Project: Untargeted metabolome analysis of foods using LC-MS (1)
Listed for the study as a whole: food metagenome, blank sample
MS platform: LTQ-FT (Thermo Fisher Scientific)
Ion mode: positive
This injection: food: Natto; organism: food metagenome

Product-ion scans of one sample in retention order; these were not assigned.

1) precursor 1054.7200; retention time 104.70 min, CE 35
(686.6451, 30);(687.7042, 51);(688.5936, 50);(701.4479, 24);(702.6552, 23);(703.4615, 22);(894.6063, 26);(922.8898, 20);(923.6653, 27);(1036.4722, 100)

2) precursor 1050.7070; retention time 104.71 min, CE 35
(554.3661, 11);(610.4688, 14);(685.4501, 100);(699.5068, 16);(709.3541, 14);(822.4840, 10);(891.6027, 14);(919.6858, 32);(937.5179, 27);(1032.6426, 65)

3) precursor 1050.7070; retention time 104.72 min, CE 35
(610.3608, 19);(685.4324, 100);(686.5223, 33);(699.4314, 22);(709.4094, 16);(919.3997, 28);(920.5514, 15);(937.5408, 19);(1032.6167, 52);(1033.7203, 31)

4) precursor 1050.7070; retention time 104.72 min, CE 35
(685.4512, 47);(686.4346, 100);(687.4933, 51);(892.4598, 27);(920.6652, 31);(921.5822, 30);(938.6014, 31);(939.5962, 36);(1033.7705, 67);(1034.6489, 59)

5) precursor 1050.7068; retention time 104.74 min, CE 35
(610.3109, 14);(667.4951, 12);(685.4387, 100);(699.5441, 21);(709.3550, 14);(822.3936, 13);(891.3907, 14);(919.4718, 26);(937.4525, 22);(1032.6033, 69)

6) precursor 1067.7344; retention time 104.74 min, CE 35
(407.9351, 45);(422.3749, 39);(506.5513, 48);(573.0845, 35);(600.4058, 100);(695.9164, 100);(714.2770, 100);(724.8128, 79);(806.5903, 49);(1049.8516, 51)

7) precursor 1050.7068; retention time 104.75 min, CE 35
(610.3278, 17);(685.4705, 100);(686.5126, 76);(699.5331, 18);(892.5066, 20);(919.4125, 17);(920.6138, 27);(938.6387, 22);(1032.6206, 37);(1033.6143, 69)

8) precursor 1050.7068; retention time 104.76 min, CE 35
(611.3986, 22);(685.4237, 57);(686.4511, 100);(700.4808, 17);(823.6057, 17);(892.4490, 20);(920.5537, 30);(938.5870, 21);(1033.6226, 70);(1034.7397, 23)

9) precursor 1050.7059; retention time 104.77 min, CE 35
(610.4775, 13);(667.4637, 11);(685.5082, 100);(699.4482, 15);(709.4371, 14);(822.4854, 12);(891.4618, 16);(919.6371, 20);(937.5232, 23);(1032.6741, 56)

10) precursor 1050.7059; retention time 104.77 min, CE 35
(441.3003, 10);(610.3472, 14);(667.4238, 10);(685.4518, 100);(686.4978, 15);(709.3890, 13);(919.5317, 25);(937.6248, 18);(1032.6243, 52);(1033.6448, 16)

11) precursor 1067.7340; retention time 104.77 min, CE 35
(564.5407, 20);(598.6525, 100);(611.6179, 48);(619.2952, 19);(683.4897, 76);(700.9938, 28);(708.6927, 52);(714.3544, 26);(952.2020, 96);(1050.3135, 80)

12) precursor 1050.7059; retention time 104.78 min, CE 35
(685.4634, 64);(686.4281, 100);(687.4870, 32);(823.4725, 21);(892.6737, 20);(920.0161, 18);(920.6716, 24);(938.5460, 41);(1033.5803, 84);(1034.6624, 67)
